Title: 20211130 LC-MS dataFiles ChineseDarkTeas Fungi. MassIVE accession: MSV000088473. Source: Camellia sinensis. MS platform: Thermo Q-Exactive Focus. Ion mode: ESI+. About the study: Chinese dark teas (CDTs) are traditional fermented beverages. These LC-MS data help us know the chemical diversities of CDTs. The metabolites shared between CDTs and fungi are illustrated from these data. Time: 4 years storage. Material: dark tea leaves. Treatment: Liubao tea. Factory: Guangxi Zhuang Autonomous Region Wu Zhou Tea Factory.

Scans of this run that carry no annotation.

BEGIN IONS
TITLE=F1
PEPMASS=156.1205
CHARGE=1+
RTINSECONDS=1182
105.0732 100
133.1044 33
77.0420 31
59.0315 19
87.0627 6
115.0945 4
93.0369 4
87.1230 4
62.9899 3
134.8621 3
75.0263 3
END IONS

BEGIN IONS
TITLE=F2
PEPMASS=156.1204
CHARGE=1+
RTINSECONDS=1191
105.0733 100
77.0419 37
133.1045 34
59.0315 15
93.0370 10
87.0629 9
115.0943 4
61.0106 3
59.9384 3
END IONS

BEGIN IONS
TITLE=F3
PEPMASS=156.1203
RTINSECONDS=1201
105.0733 100
77.0418 45
133.1045 26
59.0316 23
139.0742 6
75.0264 5
93.0369 4
98.0471 4
87.0626 4
END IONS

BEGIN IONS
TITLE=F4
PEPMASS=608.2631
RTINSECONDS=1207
608.2639 100
549.2482 29
548.2428 15
445.2023 9
317.2920 8
349.9194 7
56.9355 5
END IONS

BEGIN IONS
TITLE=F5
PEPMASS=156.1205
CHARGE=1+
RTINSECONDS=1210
105.0732 100
77.0419 41
133.1045 29
98.0476 19
139.0742 16
93.0369 12
128.0892 11
87.0626 7
59.0315 7
110.0713 5
62.9900 4
81.0004 4
115.0945 4
75.0262 4
100.0577 3
114.0662 3
156.1204 3
121.0680 2
97.0760 1
69.0450 1
115.0506 1
END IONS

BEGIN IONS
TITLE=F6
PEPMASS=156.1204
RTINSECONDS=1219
105.0732 100
77.0419 34
133.1048 29
87.0628 11
59.0316 11
139.0741 11
98.0478 5
75.0261 4
110.0713 4
93.0368 4
115.0940 3
128.0888 3
62.9900 3
134.0925 3
END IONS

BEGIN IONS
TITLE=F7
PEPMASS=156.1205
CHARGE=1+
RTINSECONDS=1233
105.0733 100
98.0477 35
77.0419 30
133.1048 28
139.0743 23
59.0316 17
87.0626 7
75.0261 6
END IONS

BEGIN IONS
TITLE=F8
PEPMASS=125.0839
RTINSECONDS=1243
84.0445 100
125.0828 74
84.0642 13
58.0849 10
56.0027 9
END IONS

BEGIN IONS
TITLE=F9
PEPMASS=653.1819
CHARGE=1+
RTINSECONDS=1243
653.1826 100
505.1068 17
520.1321 15
490.0824 3
504.0958 2
152.8582 2
90.9210 2
90.9433 1
126.8603 1
END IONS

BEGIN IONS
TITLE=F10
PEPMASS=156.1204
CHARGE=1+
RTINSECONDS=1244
105.0732 100
77.0419 30
133.1044 28
98.0475 21
59.0316 18
139.0744 17
87.0623 6
110.0709 5
115.0945 5
69.0452 4
53.0243 3
END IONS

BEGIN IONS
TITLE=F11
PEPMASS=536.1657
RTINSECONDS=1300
299.0621 100
536.1669 65
91.0576 60
167.0558 44
503.1075 36
415.0386 34
73.0471 31
519.1411 31
267.0000 23
283.0302 21
344.9759 16
225.0431 14
281.0503 12
149.0452 7
359.0299 5
239.0948 4
61.0108 4
326.9659 4
163.9090 3
458.9736 3
55.0192 3
67.0417 3
51.0083 2
END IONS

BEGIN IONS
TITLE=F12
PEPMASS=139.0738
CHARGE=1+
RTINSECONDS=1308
98.0477 100
57.0214 16
139.0744 7
58.0291 6
98.0713 4
88.0993 3
97.0754 3
111.0073 3
END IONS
